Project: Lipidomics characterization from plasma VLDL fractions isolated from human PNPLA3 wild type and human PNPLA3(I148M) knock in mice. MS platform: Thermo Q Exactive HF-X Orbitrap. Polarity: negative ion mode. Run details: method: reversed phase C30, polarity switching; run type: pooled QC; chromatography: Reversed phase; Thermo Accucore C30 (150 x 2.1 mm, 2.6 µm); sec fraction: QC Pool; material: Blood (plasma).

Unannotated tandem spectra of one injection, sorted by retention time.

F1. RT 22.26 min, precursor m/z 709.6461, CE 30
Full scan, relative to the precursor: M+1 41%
"m/z","intensità"
"79.0629","446"
"91.0211","999"
"183.9332","569"
"321.6524","608"
"468.5636","487"
"474.8348","605"
"493.4100","476"
"513.3418","527"
"552.7845","517"
"600.9591","600"
"626.2184","570"

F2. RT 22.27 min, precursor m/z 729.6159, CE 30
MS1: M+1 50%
"m/z","intensità"
"124.9608","805"
"175.1530","714"
"185.8519","889"
"277.2299","842"
"468.0034","862"
"530.6536","999"
"581.7286","779"
"600.1215","779"

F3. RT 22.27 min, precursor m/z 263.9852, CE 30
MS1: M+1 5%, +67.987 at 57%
"m/z","intensità"
"61.9873","71"
"128.0092","999"
"210.8666","181"

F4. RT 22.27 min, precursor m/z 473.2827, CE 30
"m/z","intensità"
"61.0456","25"
"102.9625","38"
"105.0124","29"
"379.3566","40"
"430.4681","29"
"473.2823","999"

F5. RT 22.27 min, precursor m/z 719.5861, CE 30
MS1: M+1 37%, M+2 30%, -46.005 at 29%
"m/z","intensità"
"56.0816","233"
"59.0128","999"
"61.9873","823"
"236.2181","230"
"305.8486","219"
"351.7201","275"
"562.2632","277"
"689.7194","357"

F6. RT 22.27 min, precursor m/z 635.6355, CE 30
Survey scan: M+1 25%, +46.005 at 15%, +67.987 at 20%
"m/z","intensità"
"59.0127","494"
"61.9872","347"
"91.0209","278"
"101.9431","159"
"162.0482","164"
"222.1745","145"
"261.7741","134"
"284.0513","146"
"289.8322","128"
"289.8913","144"
"314.9960","131"
"409.9062","179"
"596.0432","146"
"635.6377","999"

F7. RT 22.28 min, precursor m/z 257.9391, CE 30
"m/z","intensità"
"62.9230","10"
"92.8610","10"
"128.0094","67"
"145.9406","13"
"171.9554","13"
"210.2112","72"
"210.2240","102"
"244.1369","12"
"257.9390","999"

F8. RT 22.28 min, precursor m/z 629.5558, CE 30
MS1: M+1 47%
"m/z","intensità"
"115.0599","949"
"143.0761","883"
"171.7989","839"
"186.1252","973"
"295.0048","855"
"335.1546","999"
"381.4475","981"
"446.7773","916"
"474.4463","955"
"489.5515","984"
"558.5961","981"
"604.2124","903"

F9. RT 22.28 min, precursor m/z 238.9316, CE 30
"m/z","intensità"
"91.0209","57"
"102.9558","397"
"112.9846","53"
"154.0631","54"
"195.1383","197"
"223.0281","999"

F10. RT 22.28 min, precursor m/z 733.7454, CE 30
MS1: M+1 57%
"m/z","intensità"
"54.0831","168"
"59.0127","999"
"82.1124","179"
"149.9850","173"
"237.8299","202"
"398.8912","162"
"531.8459","169"
"533.1237","191"
"627.7545","182"
"733.7446","246"

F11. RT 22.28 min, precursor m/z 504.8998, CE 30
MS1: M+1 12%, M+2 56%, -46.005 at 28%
"m/z","intensità"
"66.8501","76"
"69.3447","74"
"80.1120","66"
"82.5370","89"
"117.7164","70"
"154.7552","80"
"187.4489","70"
"210.6808","141"
"210.6925","999"
"302.5916","211"
"302.6109","130"
"333.4390","75"
"375.7209","73"
"403.4655","77"

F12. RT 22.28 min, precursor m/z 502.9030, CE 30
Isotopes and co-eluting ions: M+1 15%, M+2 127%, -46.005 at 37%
"m/z","intensità"
"58.0335","99"
"120.1188","106"
"131.8420","100"
"137.1743","98"
"211.7747","999"
"253.0896","104"
"291.8326","113"
"497.4726","111"

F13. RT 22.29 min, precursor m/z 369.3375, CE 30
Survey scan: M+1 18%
"m/z","intensità"
"59.0127","973"
"76.9398","132"
"91.0672","131"
"128.0093","517"
"217.9783","169"
"311.1683","700"
"369.3376","999"

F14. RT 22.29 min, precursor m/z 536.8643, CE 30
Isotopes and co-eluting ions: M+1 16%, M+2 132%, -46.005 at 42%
"m/z","intensità"
"59.0127","999"
"91.0207","308"
"156.9164","214"
"195.9526","238"
"216.7653","269"
"353.9680","231"
"468.3340","280"

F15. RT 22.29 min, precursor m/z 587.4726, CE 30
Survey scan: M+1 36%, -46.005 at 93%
"m/z","intensità"
"50.0301","829"
"58.0154","892"
"80.9762","768"
"153.0959","807"
"163.1658","880"
"193.0864","802"
"218.1137","854"
"218.1253","892"
"297.1133","907"
"313.2740","943"
"331.0522","833"
"343.3826","995"
"573.9479","999"

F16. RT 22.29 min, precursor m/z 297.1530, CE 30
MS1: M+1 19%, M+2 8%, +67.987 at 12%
"m/z","intensità"
"50.0436","7"
"84.9517","6"
"92.9268","9"
"183.0119","7"
"210.2206","94"
"210.2333","19"
"281.0172","7"
"297.1529","999"

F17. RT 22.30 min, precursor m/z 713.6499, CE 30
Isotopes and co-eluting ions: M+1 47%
"m/z","intensità"
"237.7307","855"
"247.2235","845"
"283.9757","850"
"619.3961","999"

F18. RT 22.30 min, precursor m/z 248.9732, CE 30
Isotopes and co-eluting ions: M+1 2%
"m/z","intensità"
"112.9846","24"
"248.9731","999"

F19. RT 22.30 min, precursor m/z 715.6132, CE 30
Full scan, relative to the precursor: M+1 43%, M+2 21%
"m/z","intensità"
"64.9450","824"
"92.9533","987"
"176.1657","830"
"542.0149","999"

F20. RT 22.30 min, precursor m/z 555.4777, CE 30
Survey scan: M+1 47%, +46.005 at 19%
"m/z","intensità"
"52.9535","88"
"54.0375","90"
"55.0129","101"
"91.0211","999"
"93.0167","791"
"97.9013","93"
"133.0676","100"
"149.1260","103"
"199.9240","96"
"347.1846","113"
"463.4522","777"
"535.4903","243"
"539.4772","118"

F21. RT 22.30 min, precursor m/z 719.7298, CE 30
"m/z","intensità"
"57.9214","416"
"59.0128","999"
"61.9873","770"
"81.0159","431"
"89.0063","382"
"106.0501","419"
"119.0683","392"
"231.1137","458"
"340.1288","503"
"692.0731","450"
"719.7311","725"

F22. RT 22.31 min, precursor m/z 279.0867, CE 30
"m/z","intensità"
"128.0092","999"
"215.1143","150"
"236.9152","69"
"243.1095","84"

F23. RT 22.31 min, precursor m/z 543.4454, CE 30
"m/z","intensità"
"91.0209","895"
"116.9741","799"
"123.0794","878"
"139.8917","910"
"335.2635","929"
"379.7891","940"
"387.2604","999"

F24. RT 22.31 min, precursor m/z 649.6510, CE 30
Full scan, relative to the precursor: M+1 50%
"m/z","intensità"
"59.0127","421"
"91.0210","134"
"144.0436","68"
"205.0211","63"
"209.9642","67"
"210.2139","224"
"210.2266","999"
"230.0663","82"
"325.2831","70"
"374.8952","74"
"494.1870","72"
"575.5434","72"
"645.5140","69"
"649.6514","338"

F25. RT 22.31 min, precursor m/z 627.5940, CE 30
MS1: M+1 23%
"m/z","intensità"
"108.1250","197"
"126.8449","191"
"172.0934","212"
"210.2029","805"
"210.2224","999"
"210.2399","251"
"254.8503","177"
"322.9236","178"
"473.6929","191"
"500.8188","185"
"617.9811","184"

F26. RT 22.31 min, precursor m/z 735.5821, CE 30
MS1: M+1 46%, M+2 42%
"m/z","intensità"
"61.0911","793"
"76.9318","780"
"91.0211","934"
"147.9074","807"
"568.6744","999"

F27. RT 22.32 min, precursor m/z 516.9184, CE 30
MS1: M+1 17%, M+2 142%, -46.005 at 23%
"m/z","intensità"
"51.0449","889"
"64.0241","899"
"129.0031","999"
"264.8488","956"
"274.8028","860"
"292.7636","917"
"303.8484","894"

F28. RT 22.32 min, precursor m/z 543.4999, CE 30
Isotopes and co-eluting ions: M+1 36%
"m/z","intensità"
"50.0085","91"
"91.0212","99"
"210.9925","999"
"216.0292","95"

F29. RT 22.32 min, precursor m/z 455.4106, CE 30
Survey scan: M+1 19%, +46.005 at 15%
"m/z","intensità"
"59.0126","120"
"91.0210","75"
"103.9552","52"
"192.1365","57"
"237.7697","59"
"325.1855","61"
"328.7808","69"
"337.4161","55"
"427.3025","58"
"439.7498","59"
"455.4102","999"

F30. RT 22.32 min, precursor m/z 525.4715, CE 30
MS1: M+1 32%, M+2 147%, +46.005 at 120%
"m/z","intensità"
"52.9848","105"
"53.9875","103"
"61.9453","104"
"78.0686","93"
"91.0210","992"
"93.0002","258"
"112.8994","89"
"129.0453","102"
"210.9626","97"
"267.3325","120"
"313.2168","113"
"314.3280","102"
"509.4398","999"
